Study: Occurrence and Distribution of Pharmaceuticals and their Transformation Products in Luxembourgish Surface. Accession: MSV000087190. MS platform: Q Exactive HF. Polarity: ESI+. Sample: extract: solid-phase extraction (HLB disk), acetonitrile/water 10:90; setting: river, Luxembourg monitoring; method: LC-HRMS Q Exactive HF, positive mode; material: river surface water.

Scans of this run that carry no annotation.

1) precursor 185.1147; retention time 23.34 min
185.115 999
157.102 57
139.043 55
72.045 47
72.914 42

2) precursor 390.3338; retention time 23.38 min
360.324 999

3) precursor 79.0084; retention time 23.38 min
63.998 999
61.011 346
62.019 84

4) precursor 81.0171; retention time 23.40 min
81.017 999
65.994 616
63.007 217
64.014 52

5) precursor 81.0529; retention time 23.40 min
65.994 999
63.007 348
81.053 285
64.014 83

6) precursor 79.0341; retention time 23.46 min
63.998 999
61.011 345
62.019 82

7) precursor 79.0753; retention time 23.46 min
63.998 999
61.011 338
62.019 85

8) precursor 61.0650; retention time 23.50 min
61.065 999
57.940 5

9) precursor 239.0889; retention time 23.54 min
239.089 999
225.055 117
184.013 62
118.090 60
83.987 57
194.844 56
51.074 55
171.920 53

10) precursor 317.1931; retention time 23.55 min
317.192 999
208.120 35
299.162 15
281.338 12
62.982 11
164.063 11
125.996 10
138.847 10
104.133 10

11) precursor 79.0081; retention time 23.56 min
63.998 999
61.011 341
62.019 83

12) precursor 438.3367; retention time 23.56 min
406.316 999
396.332 785
424.327 611
378.322 604
89.060 564
410.271 514
213.188 345
143.148 275
121.140 250
116.155 244
